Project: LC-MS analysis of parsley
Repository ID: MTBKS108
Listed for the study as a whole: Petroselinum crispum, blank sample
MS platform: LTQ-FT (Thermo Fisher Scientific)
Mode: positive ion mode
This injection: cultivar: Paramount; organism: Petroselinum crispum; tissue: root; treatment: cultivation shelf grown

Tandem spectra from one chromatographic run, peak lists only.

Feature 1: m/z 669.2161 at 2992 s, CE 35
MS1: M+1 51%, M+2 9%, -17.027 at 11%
M/Z | RelativeIntensity [%]
:--- | :---
651.230 | 100
641.486 | 21
625.433 | 68
606.473 | 36
604.182 | 30
593.514 | 20
527.388 | 17
493.405 | 16
465.137 | 16
379.408 | 19

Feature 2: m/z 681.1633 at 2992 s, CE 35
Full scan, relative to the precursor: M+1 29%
M/Z | RelativeIntensity [%]
:--- | :---
663.457 | 5
662.404 | 2
595.329 | 4
549.175 | 55
505.191 | 5
463.213 | 5
433.250 | 2
301.138 | 100
286.170 | 11
258.132 | 3

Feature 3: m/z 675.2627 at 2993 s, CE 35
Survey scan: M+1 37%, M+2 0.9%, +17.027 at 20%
M/Z | RelativeIntensity [%]
:--- | :---
659.525 | 100
658.811 | 88
658.158 | 50
635.471 | 42
633.329 | 55
529.329 | 49
461.213 | 45
347.201 | 55
321.105 | 42
271.132 | 83

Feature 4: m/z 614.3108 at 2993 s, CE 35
M/Z | RelativeIntensity [%]
:--- | :---
596.453 | 25
595.365 | 15
590.851 | 26
590.118 | 8
573.104 | 100
572.206 | 7
467.278 | 10
451.322 | 12
449.300 | 8
433.453 | 10

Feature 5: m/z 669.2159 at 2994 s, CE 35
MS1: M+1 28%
M/Z | RelativeIntensity [%]
:--- | :---
651.159 | 100
625.392 | 36
624.288 | 30
606.488 | 15
583.690 | 16
578.394 | 19
569.116 | 16
511.250 | 17
421.319 | 14
294.999 | 15

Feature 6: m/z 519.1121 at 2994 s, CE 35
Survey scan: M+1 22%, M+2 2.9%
M/Z | RelativeIntensity [%]
:--- | :---
503.189 | 2
502.183 | 5
477.276 | 2
476.170 | 7
435.195 | 11
434.150 | 32
433.274 | 8
273.102 | 24
272.105 | 100
271.153 | 84

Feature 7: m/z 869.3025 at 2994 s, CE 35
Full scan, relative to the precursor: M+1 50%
M/Z | RelativeIntensity [%]
:--- | :---
851.437 | 12
825.307 | 2
794.301 | 9
740.435 | 100
722.401 | 8
691.368 | 11
596.442 | 4
562.313 | 86
384.361 | 14

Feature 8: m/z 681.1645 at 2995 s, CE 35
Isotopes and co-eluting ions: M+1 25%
M/Z | RelativeIntensity [%]
:--- | :---
663.307 | 3
648.261 | 3
595.273 | 5
549.281 | 47
505.144 | 4
463.005 | 6
301.134 | 100
286.200 | 9
258.042 | 2

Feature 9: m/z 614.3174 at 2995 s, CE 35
M/Z | RelativeIntensity [%]
:--- | :---
596.508 | 15
590.971 | 6
590.151 | 9
573.060 | 100
572.032 | 6
568.111 | 10
549.862 | 6
485.154 | 7
467.395 | 8
433.414 | 11

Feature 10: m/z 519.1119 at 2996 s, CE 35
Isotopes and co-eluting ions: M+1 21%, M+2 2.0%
M/Z | RelativeIntensity [%]
:--- | :---
502.169 | 5
477.278 | 3
476.215 | 7
435.122 | 13
434.132 | 31
433.133 | 7
273.043 | 28
272.094 | 100
271.098 | 78

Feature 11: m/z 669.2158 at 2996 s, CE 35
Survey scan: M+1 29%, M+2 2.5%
M/Z | RelativeIntensity [%]
:--- | :---
652.259 | 63
651.463 | 41
638.272 | 100
626.326 | 52
611.591 | 32
607.596 | 47
590.021 | 52
540.665 | 75
474.325 | 41
454.796 | 39

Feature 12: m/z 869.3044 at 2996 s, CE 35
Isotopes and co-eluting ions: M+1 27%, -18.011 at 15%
M/Z | RelativeIntensity [%]
:--- | :---
851.386 | 15
794.420 | 9
740.375 | 100
723.393 | 2
722.335 | 8
691.440 | 9
596.354 | 4
562.325 | 92
384.276 | 14
272.255 | 3

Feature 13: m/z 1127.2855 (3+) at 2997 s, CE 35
M/Z | RelativeIntensity [%]
:--- | :---
1842.767 | 53
1225.955 | 100
1110.050 | 36
1083.281 | 29
1050.723 | 35
1048.963 | 72
1023.273 | 91
1019.020 | 39
774.563 | 28
624.292 | 31

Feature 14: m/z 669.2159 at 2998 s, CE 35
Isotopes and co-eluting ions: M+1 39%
M/Z | RelativeIntensity [%]
:--- | :---
660.669 | 65
652.764 | 89
651.569 | 100
648.995 | 52
625.763 | 69
540.404 | 54
523.206 | 51
358.252 | 80
356.969 | 61
305.135 | 67

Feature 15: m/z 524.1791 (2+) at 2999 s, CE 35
M/Z | RelativeIntensity [%]
:--- | :---
740.334 | 31
722.239 | 7
515.301 | 23
486.933 | 26
459.745 | 80
450.817 | 100
441.846 | 10
386.209 | 7
308.208 | 30
179.056 | 6

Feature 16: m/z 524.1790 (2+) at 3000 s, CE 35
M/Z | RelativeIntensity [%]
:--- | :---
740.293 | 25
515.283 | 18
486.760 | 19
459.690 | 83
450.763 | 100
413.322 | 7
408.306 | 8
395.148 | 7
386.234 | 9
308.192 | 17

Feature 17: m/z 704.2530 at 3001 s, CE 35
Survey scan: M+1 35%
M/Z | RelativeIntensity [%]
:--- | :---
686.436 | 100
685.303 | 90
659.882 | 86
642.109 | 24
618.409 | 23
592.897 | 34
574.321 | 42
572.023 | 30
571.129 | 22
538.883 | 24

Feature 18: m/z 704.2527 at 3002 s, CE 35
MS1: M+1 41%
M/Z | RelativeIntensity [%]
:--- | :---
686.500 | 33
685.360 | 100
681.909 | 42
671.407 | 53
660.853 | 34
621.777 | 36
613.857 | 55
572.196 | 53
543.125 | 52
445.355 | 41

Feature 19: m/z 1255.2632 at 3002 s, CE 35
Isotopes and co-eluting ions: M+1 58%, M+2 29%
M/Z | RelativeIntensity [%]
:--- | :---
1207.760 | 100
1132.361 | 74
1114.881 | 77
908.632 | 18

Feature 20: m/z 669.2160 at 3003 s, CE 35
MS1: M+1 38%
M/Z | RelativeIntensity [%]
:--- | :---
653.145 | 100
652.174 | 72
648.577 | 35
627.011 | 37
615.920 | 34
566.361 | 36
524.266 | 33
487.421 | 33
297.120 | 39
285.234 | 29

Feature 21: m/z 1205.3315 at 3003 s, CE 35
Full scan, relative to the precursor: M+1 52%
M/Z | RelativeIntensity [%]
:--- | :---
1187.360 | 100
1160.034 | 32
1102.967 | 13
1043.391 | 35
1036.356 | 70
1000.771 | 13
922.573 | 97
915.633 | 34
757.622 | 32
457.486 | 40

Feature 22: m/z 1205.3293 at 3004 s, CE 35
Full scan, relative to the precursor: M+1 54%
M/Z | RelativeIntensity [%]
:--- | :---
1187.341 | 47
1073.400 | 100
1057.169 | 37
992.601 | 9
953.575 | 16
908.458 | 7
897.578 | 39
723.379 | 17
647.571 | 15
536.160 | 31

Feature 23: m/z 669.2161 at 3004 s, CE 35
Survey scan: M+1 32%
M/Z | RelativeIntensity [%]
:--- | :---
653.216 | 45
652.376 | 100
627.401 | 23
621.679 | 32
542.346 | 33
541.495 | 29
461.252 | 33
431.352 | 25
309.156 | 33
297.252 | 68

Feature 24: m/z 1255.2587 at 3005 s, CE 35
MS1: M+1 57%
M/Z | RelativeIntensity [%]
:--- | :---
1237.942 | 10
1233.746 | 100
1210.322 | 20
1206.185 | 54
1122.113 | 25
1106.848 | 67
1006.462 | 12
978.294 | 75
820.527 | 10
787.438 | 13

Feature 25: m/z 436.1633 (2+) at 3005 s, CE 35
M/Z | RelativeIntensity [%]
:--- | :---
724.375 | 55
565.285 | 51
564.310 | 100
427.061 | 75
398.710 | 85
397.871 | 53
371.810 | 81
370.888 | 86
362.501 | 49
308.129 | 95

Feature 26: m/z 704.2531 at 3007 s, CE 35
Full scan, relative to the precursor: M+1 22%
M/Z | RelativeIntensity [%]
:--- | :---
688.564 | 100
687.696 | 45
686.288 | 20
575.212 | 11
543.115 | 17
433.201 | 27
391.347 | 69
374.269 | 11
373.335 | 25
271.171 | 47

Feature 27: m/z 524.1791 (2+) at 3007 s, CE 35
M/Z | RelativeIntensity [%]
:--- | :---
740.314 | 15
515.430 | 17
486.913 | 21
459.870 | 86
450.896 | 100
441.733 | 6
408.306 | 8
395.430 | 4
386.367 | 8
308.138 | 16

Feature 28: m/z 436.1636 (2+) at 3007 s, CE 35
M/Z | RelativeIntensity [%]
:--- | :---
724.309 | 49
565.261 | 42
564.347 | 83
427.472 | 75
398.729 | 63
397.904 | 52
371.791 | 100
370.842 | 78
362.826 | 70
308.177 | 86

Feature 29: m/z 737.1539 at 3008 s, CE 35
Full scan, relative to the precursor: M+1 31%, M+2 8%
M/Z | RelativeIntensity [%]
:--- | :---
651.105 | 4
605.231 | 100
561.136 | 5
519.192 | 10
271.073 | 64

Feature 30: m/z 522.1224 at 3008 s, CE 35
M/Z | RelativeIntensity [%]
:--- | :---
504.272 | 8
503.294 | 9
478.199 | 10
436.154 | 34
435.299 | 22
434.283 | 11
274.089 | 56
273.065 | 78
272.091 | 100
271.180 | 74

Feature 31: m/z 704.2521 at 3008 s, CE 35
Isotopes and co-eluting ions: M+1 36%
M/Z | RelativeIntensity [%]
:--- | :---
688.633 | 100
687.221 | 11
686.303 | 7
543.131 | 9
510.502 | 6
433.195 | 15
391.386 | 27
374.290 | 18
373.348 | 19
271.096 | 27

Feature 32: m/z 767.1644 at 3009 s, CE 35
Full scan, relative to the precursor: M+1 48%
M/Z | RelativeIntensity [%]
:--- | :---
682.166 | 10
681.181 | 15
635.320 | 5
550.211 | 35
549.191 | 58
463.139 | 5
302.146 | 28
301.147 | 100
286.160 | 5
258.181 | 16

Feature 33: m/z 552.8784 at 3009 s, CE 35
M/Z | RelativeIntensity [%]
:--- | :---
543.345 | 8
534.245 | 14
514.896 | 23
487.873 | 100
478.929 | 67
450.865 | 9
450.213 | 16
423.430 | 9
414.249 | 15
307.977 | 7

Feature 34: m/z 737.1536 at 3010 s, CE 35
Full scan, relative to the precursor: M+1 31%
M/Z | RelativeIntensity [%]
:--- | :---
651.122 | 6
605.189 | 100
561.157 | 6
519.213 | 12
271.150 | 65

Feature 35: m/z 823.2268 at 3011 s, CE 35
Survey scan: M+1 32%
M/Z | RelativeIntensity [%]
:--- | :---
805.432 | 5
804.424 | 3
737.216 | 3
575.341 | 7
519.206 | 100
475.303 | 2
433.147 | 13
313.141 | 2
271.036 | 78

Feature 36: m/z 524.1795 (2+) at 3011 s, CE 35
M/Z | RelativeIntensity [%]
:--- | :---
740.325 | 16
515.378 | 25
487.423 | 7
486.774 | 14
460.341 | 28
459.685 | 67
450.879 | 100
408.340 | 7
386.154 | 7
308.116 | 17

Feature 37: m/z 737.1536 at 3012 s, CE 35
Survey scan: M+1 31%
M/Z | RelativeIntensity [%]
:--- | :---
651.163 | 6
606.264 | 17
605.172 | 100
561.198 | 4
520.240 | 2
519.167 | 12
403.257 | 2
272.163 | 6
271.123 | 65

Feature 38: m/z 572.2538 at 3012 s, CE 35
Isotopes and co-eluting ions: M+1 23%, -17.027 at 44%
M/Z | RelativeIntensity [%]
:--- | :---
554.464 | 14
424.815 | 80
407.113 | 100
406.465 | 20
389.067 | 63
360.952 | 46
343.202 | 15
303.065 | 19
249.015 | 37
231.016 | 65

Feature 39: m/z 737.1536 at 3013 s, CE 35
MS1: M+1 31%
M/Z | RelativeIntensity [%]
:--- | :---
695.436 | 6
652.146 | 7
607.225 | 41
606.225 | 100
605.344 | 30
520.180 | 12
519.211 | 8
273.081 | 9
272.090 | 35
271.141 | 56

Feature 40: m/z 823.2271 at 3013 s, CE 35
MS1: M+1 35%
M/Z | RelativeIntensity [%]
:--- | :---
805.417 | 5
804.461 | 2
737.125 | 3
701.240 | 2
575.293 | 6
535.360 | 2
519.131 | 100
475.151 | 2
433.172 | 12
271.084 | 87

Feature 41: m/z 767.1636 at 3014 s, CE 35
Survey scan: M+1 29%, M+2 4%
M/Z | RelativeIntensity [%]
:--- | :---
749.249 | 4
723.117 | 4
681.201 | 15
635.202 | 10
549.213 | 60
519.241 | 7
463.260 | 5
301.174 | 100
286.059 | 5
258.162 | 8

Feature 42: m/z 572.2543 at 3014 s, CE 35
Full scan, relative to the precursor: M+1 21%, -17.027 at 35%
M/Z | RelativeIntensity [%]
:--- | :---
553.392 | 13
424.982 | 85
424.209 | 12
407.128 | 97
389.047 | 100
360.820 | 61
343.052 | 41
303.000 | 24
248.926 | 55
231.099 | 85

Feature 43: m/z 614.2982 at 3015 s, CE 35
M/Z | RelativeIntensity [%]
:--- | :---
606.085 | 8
596.101 | 19
595.350 | 15
590.810 | 24
582.971 | 6
581.605 | 9
573.136 | 100
568.003 | 10
467.463 | 20
422.278 | 7

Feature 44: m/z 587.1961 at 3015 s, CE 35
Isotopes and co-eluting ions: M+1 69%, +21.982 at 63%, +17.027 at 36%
M/Z | RelativeIntensity [%]
:--- | :---
578.928 | 45
577.679 | 38
569.242 | 100
568.186 | 91
551.525 | 48
543.201 | 71
503.036 | 31
458.095 | 36
455.280 | 35
411.391 | 38

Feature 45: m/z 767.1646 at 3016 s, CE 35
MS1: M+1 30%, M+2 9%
M/Z | RelativeIntensity [%]
:--- | :---
749.287 | 4
723.265 | 3
681.267 | 11
635.149 | 12
549.161 | 57
519.270 | 8
463.077 | 3
301.095 | 100
286.166 | 4
258.136 | 9

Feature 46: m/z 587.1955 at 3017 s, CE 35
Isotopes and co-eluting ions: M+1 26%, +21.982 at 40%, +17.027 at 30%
M/Z | RelativeIntensity [%]
:--- | :---
577.694 | 13
569.348 | 100
568.341 | 70
551.142 | 12
543.476 | 18
526.276 | 12
521.827 | 12
513.329 | 12
465.368 | 14
454.974 | 12

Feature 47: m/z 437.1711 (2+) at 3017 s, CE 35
M/Z | RelativeIntensity [%]
:--- | :---
582.345 | 34
564.321 | 26
428.326 | 82
427.626 | 67
398.833 | 44
372.783 | 37
371.916 | 100
363.826 | 84
363.018 | 66
308.133 | 43

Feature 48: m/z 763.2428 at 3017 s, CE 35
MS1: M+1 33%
M/Z | RelativeIntensity [%]
:--- | :---
745.840 | 4
745.233 | 26
728.477 | 4
701.351 | 11
601.337 | 10
583.298 | 9
565.328 | 9
539.199 | 6
433.090 | 80
271.150 | 100

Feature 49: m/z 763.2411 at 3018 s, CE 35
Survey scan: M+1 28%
M/Z | RelativeIntensity [%]
:--- | :---
745.419 | 13
744.724 | 11
701.198 | 14
601.426 | 12
583.171 | 10
565.202 | 10
539.203 | 4
433.168 | 67
313.178 | 3
271.194 | 100

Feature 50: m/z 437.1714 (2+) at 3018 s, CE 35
M/Z | RelativeIntensity [%]
:--- | :---
582.349 | 31
566.343 | 18
428.283 | 100
427.334 | 22
398.947 | 30
372.640 | 52
371.699 | 45
363.747 | 63
363.006 | 35
308.142 | 36

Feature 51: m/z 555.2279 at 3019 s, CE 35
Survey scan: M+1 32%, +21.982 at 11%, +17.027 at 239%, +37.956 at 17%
M/Z | RelativeIntensity [%]
:--- | :---
546.195 | 23
537.386 | 100
536.734 | 48
519.340 | 39
518.671 | 17
489.954 | 16
407.381 | 13
335.132 | 18
307.296 | 17
305.097 | 28

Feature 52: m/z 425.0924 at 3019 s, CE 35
M/Z | RelativeIntensity [%]
:--- | :---
416.974 | 9
416.142 | 10
415.485 | 12
407.208 | 100
406.285 | 49
389.184 | 33
352.170 | 9
302.824 | 7
248.939 | 8
231.054 | 12

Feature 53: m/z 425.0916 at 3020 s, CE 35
M/Z | RelativeIntensity [%]
:--- | :---
416.891 | 10
410.156 | 8
408.018 | 9
407.212 | 100
406.345 | 38
389.209 | 33
337.278 | 6
302.935 | 8
248.939 | 8
230.903 | 16

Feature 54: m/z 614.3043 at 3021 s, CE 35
M/Z | RelativeIntensity [%]
:--- | :---
596.254 | 72
595.374 | 41
590.381 | 15
577.256 | 17
574.063 | 14
573.014 | 100
542.385 | 17
533.122 | 14
485.230 | 33
467.320 | 27

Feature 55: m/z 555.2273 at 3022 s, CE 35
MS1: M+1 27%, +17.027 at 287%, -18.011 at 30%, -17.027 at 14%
M/Z | RelativeIntensity [%]
:--- | :---
546.383 | 21
537.471 | 100
536.458 | 37
519.458 | 43
516.791 | 23
493.415 | 31
490.089 | 25
481.284 | 26
335.227 | 34
305.215 | 43

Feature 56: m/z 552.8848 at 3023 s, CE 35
M/Z | RelativeIntensity [%]
:--- | :---
543.483 | 14
535.365 | 11
534.409 | 9
514.977 | 22
488.791 | 25
487.910 | 100
479.483 | 32
478.758 | 43
450.425 | 27
308.079 | 13

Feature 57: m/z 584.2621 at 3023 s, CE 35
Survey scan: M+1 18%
M/Z | RelativeIntensity [%]
:--- | :---
567.615 | 10
566.566 | 37
565.708 | 37
455.361 | 11
437.284 | 10
406.353 | 100
277.276 | 11
276.055 | 8
274.183 | 34
259.110 | 21

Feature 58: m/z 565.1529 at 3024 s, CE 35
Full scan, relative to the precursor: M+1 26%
M/Z | RelativeIntensity [%]
:--- | :---
547.247 | 2
433.127 | 45
403.128 | 3
317.169 | 10
271.074 | 100

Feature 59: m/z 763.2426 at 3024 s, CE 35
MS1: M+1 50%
M/Z | RelativeIntensity [%]
:--- | :---
746.235 | 34
745.152 | 11
601.512 | 10
584.372 | 9
583.293 | 11
566.451 | 11
434.132 | 39
433.051 | 74
272.197 | 48
271.136 | 100

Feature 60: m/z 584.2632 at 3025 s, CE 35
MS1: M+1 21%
M/Z | RelativeIntensity [%]
:--- | :---
566.374 | 30
565.523 | 22
551.836 | 6
547.670 | 6
455.328 | 11
453.942 | 7
437.343 | 16
406.413 | 100
274.170 | 40
259.264 | 13

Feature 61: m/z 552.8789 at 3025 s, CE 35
M/Z | RelativeIntensity [%]
:--- | :---
543.354 | 17
534.246 | 16
515.006 | 23
488.773 | 17
487.892 | 100
479.514 | 36
478.728 | 43
450.419 | 26
423.321 | 13
414.463 | 10

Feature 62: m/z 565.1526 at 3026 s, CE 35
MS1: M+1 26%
M/Z | RelativeIntensity [%]
:--- | :---
433.163 | 44
403.239 | 4
317.238 | 9
271.081 | 100

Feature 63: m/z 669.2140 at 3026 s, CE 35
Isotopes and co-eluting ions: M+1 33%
M/Z | RelativeIntensity [%]
:--- | :---
650.517 | 86
625.509 | 43
593.580 | 38
555.388 | 18
539.285 | 27
521.452 | 52
520.661 | 23
357.117 | 100
343.334 | 26
327.226 | 15

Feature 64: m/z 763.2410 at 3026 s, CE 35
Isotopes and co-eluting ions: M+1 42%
M/Z | RelativeIntensity [%]
:--- | :---
746.288 | 55
745.390 | 22
701.390 | 10
583.314 | 21
540.443 | 10
434.146 | 71
433.167 | 54
313.157 | 10
272.151 | 64
271.108 | 100

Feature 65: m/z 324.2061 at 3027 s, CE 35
M/Z | RelativeIntensity [%]
:--- | :---
268.153 | 100
212.127 | 3

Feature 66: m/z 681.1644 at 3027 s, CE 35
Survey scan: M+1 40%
M/Z | RelativeIntensity [%]
:--- | :---
663.377 | 4
662.295 | 3
595.256 | 3
549.254 | 54
531.149 | 2
505.338 | 3
463.204 | 3
301.151 | 100
286.177 | 10
258.227 | 4

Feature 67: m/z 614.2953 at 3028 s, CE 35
M/Z | RelativeIntensity [%]
:--- | :---
596.365 | 100
595.336 | 33
590.246 | 16
581.532 | 23
572.954 | 63
568.226 | 21
554.431 | 36
553.465 | 50
485.317 | 30
467.427 | 28

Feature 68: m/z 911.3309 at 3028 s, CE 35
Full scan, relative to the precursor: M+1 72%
M/Z | RelativeIntensity [%]
:--- | :---
893.358 | 100
892.348 | 44
889.848 | 46
882.401 | 56
881.700 | 37
867.921 | 61
814.083 | 74
778.755 | 36
689.386 | 44
592.194 | 54

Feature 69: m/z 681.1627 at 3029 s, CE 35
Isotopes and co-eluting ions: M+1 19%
M/Z | RelativeIntensity [%]
:--- | :---
663.350 | 5
662.427 | 7
595.092 | 5
552.565 | 4
549.251 | 55
505.135 | 4
463.095 | 7
374.292 | 3
301.124 | 100
286.140 | 9

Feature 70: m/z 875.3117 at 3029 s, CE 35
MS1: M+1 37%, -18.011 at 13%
M/Z | RelativeIntensity [%]
:--- | :---
857.436 | 31
856.465 | 97
831.158 | 34
746.131 | 28
745.376 | 39
728.384 | 46
727.331 | 100
598.433 | 44
567.311 | 59
566.501 | 24

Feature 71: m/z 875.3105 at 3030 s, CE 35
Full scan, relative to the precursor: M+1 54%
M/Z | RelativeIntensity [%]
:--- | :---
857.598 | 100
856.262 | 59
846.633 | 46
812.556 | 52
746.312 | 66
745.432 | 58
744.339 | 47
728.290 | 46
657.266 | 58
566.316 | 86

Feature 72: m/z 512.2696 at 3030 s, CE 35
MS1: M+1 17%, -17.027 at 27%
M/Z | RelativeIntensity [%]
:--- | :---
503.125 | 6
494.697 | 61
493.511 | 4
447.119 | 7
438.350 | 6
338.919 | 100
320.849 | 42
319.802 | 6
318.708 | 5
162.912 | 6

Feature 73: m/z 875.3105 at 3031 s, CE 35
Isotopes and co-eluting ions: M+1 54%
M/Z | RelativeIntensity [%]
:--- | :---
858.324 | 47
845.826 | 45
823.502 | 56
754.476 | 34
746.653 | 33
745.897 | 100
728.431 | 65
710.127 | 48
599.517 | 31
575.277 | 35

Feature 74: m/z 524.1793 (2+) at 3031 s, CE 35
M/Z | RelativeIntensity [%]
:--- | :---
741.385 | 7
740.256 | 13
515.499 | 23
486.981 | 23
460.446 | 41
459.770 | 60
451.851 | 17
450.965 | 100
408.228 | 7
308.135 | 18

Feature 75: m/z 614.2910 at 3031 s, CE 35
M/Z | RelativeIntensity [%]
:--- | :---
596.398 | 87
595.678 | 65
581.483 | 25
573.057 | 67
567.047 | 23
554.596 | 41
553.466 | 100
552.769 | 30
485.358 | 30
334.205 | 27

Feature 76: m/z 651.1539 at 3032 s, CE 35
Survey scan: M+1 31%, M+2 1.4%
M/Z | RelativeIntensity [%]
:--- | :---
565.254 | 5
519.144 | 65
475.172 | 3
433.184 | 5
403.238 | 2
271.096 | 100

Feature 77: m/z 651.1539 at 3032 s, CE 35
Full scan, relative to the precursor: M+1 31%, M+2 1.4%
M/Z | RelativeIntensity [%]
:--- | :---
565.123 | 5
520.238 | 12
519.132 | 61
475.260 | 3
433.107 | 4
403.172 | 3
272.115 | 11
271.086 | 100

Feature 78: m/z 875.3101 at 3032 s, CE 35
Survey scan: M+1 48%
M/Z | RelativeIntensity [%]
:--- | :---
858.307 | 48
857.413 | 100
846.566 | 47
839.722 | 16
814.599 | 17
746.370 | 42
728.366 | 41
681.635 | 17
568.081 | 38
519.102 | 17

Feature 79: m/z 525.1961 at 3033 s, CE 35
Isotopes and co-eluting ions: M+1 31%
M/Z | RelativeIntensity [%]
:--- | :---
515.982 | 11
515.267 | 16
486.969 | 23
460.450 | 34
459.720 | 56
451.857 | 13
450.970 | 100
408.117 | 7
386.470 | 9
308.126 | 16

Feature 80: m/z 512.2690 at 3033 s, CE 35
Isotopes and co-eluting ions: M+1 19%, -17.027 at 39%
M/Z | RelativeIntensity [%]
:--- | :---
495.115 | 26
494.457 | 37
438.974 | 3
338.922 | 100
338.306 | 17
321.020 | 77
320.257 | 8
319.107 | 3
302.830 | 5
162.831 | 10

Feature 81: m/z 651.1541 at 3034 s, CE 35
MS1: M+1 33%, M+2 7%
M/Z | RelativeIntensity [%]
:--- | :---
565.087 | 5
519.183 | 59
475.214 | 3
433.127 | 5
271.108 | 100

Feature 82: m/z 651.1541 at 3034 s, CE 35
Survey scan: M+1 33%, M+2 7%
M/Z | RelativeIntensity [%]
:--- | :---
565.134 | 5
520.246 | 14
519.202 | 58
475.164 | 2
433.167 | 5
403.182 | 3
272.093 | 13
271.059 | 100

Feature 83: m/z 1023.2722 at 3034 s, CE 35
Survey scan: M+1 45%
M/Z | RelativeIntensity [%]
:--- | :---
1005.606 | 65
976.707 | 42
893.539 | 51
875.722 | 63
860.316 | 100
791.188 | 43
771.189 | 62
722.126 | 96
487.099 | 81
363.223 | 50

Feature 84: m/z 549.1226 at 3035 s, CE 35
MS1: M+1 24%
M/Z | RelativeIntensity [%]
:--- | :---
531.255 | 4
505.175 | 5
463.167 | 24
301.115 | 100

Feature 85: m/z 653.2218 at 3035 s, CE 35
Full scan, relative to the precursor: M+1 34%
M/Z | RelativeIntensity [%]
:--- | :---
634.356 | 5
566.108 | 9
521.205 | 23
520.159 | 89
519.122 | 21
476.143 | 6
434.133 | 6
273.181 | 9
272.131 | 100
271.089 | 99

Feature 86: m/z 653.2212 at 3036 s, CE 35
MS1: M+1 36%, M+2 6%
M/Z | RelativeIntensity [%]
:--- | :---
566.195 | 10
521.183 | 18
520.199 | 92
519.181 | 23
476.179 | 5
434.184 | 5
323.135 | 8
273.159 | 10
272.111 | 84
271.152 | 100

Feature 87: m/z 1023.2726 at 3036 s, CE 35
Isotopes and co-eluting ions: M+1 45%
M/Z | RelativeIntensity [%]
:--- | :---
1009.106 | 69
1005.205 | 37
1004.376 | 78
902.464 | 41
901.714 | 41
897.161 | 71
891.096 | 100
763.686 | 79
533.493 | 58
319.135 | 41

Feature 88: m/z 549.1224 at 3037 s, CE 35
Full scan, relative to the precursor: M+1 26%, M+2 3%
M/Z | RelativeIntensity [%]
:--- | :---
531.273 | 4
505.137 | 6
463.203 | 25
301.089 | 100

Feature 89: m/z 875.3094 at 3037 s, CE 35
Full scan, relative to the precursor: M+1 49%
M/Z | RelativeIntensity [%]
:--- | :---
859.519 | 63
858.388 | 83
833.358 | 54
747.418 | 100
729.883 | 56
728.931 | 58
521.276 | 57
519.182 | 63
410.462 | 80
271.053 | 51

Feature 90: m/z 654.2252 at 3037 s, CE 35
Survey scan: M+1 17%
M/Z | RelativeIntensity [%]
:--- | :---
521.197 | 100
520.206 | 39
325.156 | 46
323.256 | 96
313.031 | 62
311.266 | 42
295.159 | 44
273.068 | 52
272.188 | 72
271.122 | 80

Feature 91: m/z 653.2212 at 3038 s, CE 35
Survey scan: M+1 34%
M/Z | RelativeIntensity [%]
:--- | :---
623.261 | 72
521.213 | 85
325.281 | 53
323.150 | 100
313.022 | 78
311.103 | 42
295.167 | 45
273.104 | 59
272.083 | 59
271.061 | 78

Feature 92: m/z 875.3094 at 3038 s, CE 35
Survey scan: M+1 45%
M/Z | RelativeIntensity [%]
:--- | :---
859.161 | 100
858.253 | 98
845.508 | 40
814.439 | 32
745.708 | 97
618.749 | 35
519.449 | 80
404.224 | 27
298.208 | 31
271.234 | 28

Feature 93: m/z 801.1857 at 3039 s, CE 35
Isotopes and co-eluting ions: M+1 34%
M/Z | RelativeIntensity [%]
:--- | :---
715.037 | 2
553.370 | 8
519.206 | 100
475.299 | 3
433.195 | 7
271.052 | 76
247.087 | 6

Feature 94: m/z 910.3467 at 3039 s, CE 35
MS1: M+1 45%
M/Z | RelativeIntensity [%]
:--- | :---
893.213 | 45
892.249 | 100
891.561 | 62
879.388 | 71
873.573 | 38
856.803 | 67
777.481 | 39
734.167 | 39
726.489 | 71
725.513 | 36

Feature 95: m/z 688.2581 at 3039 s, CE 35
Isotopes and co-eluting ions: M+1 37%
M/Z | RelativeIntensity [%]
:--- | :---
670.617 | 31
653.274 | 31
643.590 | 19
570.846 | 27
559.367 | 39
558.270 | 65
469.273 | 19
454.351 | 16
381.183 | 35
380.330 | 100

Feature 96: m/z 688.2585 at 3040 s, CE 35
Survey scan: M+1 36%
M/Z | RelativeIntensity [%]
:--- | :---
670.062 | 26
669.331 | 23
653.081 | 59
651.460 | 32
614.926 | 40
559.341 | 34
558.294 | 63
525.241 | 26
381.128 | 28
380.235 | 100

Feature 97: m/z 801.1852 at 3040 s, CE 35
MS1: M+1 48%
M/Z | RelativeIntensity [%]
:--- | :---
715.194 | 3
553.255 | 9
519.163 | 100
475.128 | 4
433.194 | 9
313.220 | 2
271.092 | 79
247.015 | 6

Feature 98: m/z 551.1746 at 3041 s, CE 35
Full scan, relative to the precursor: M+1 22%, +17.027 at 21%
M/Z | RelativeIntensity [%]
:--- | :---
533.259 | 14
532.209 | 9
507.117 | 8
506.337 | 7
465.199 | 25
464.161 | 39
463.218 | 10
303.138 | 42
302.137 | 100
301.129 | 65

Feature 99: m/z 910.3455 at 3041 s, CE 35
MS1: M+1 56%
M/Z | RelativeIntensity [%]
:--- | :---
892.482 | 28
891.556 | 100
874.751 | 24
866.160 | 40
848.462 | 20
844.140 | 21
804.218 | 24
766.295 | 17
709.384 | 18
708.645 | 19

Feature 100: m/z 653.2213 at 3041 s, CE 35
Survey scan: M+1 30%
M/Z | RelativeIntensity [%]
:--- | :---
637.258 | 52
636.204 | 96
624.103 | 100
606.289 | 44
588.303 | 46
326.260 | 50
324.246 | 93
323.214 | 79
313.189 | 77
295.159 | 50
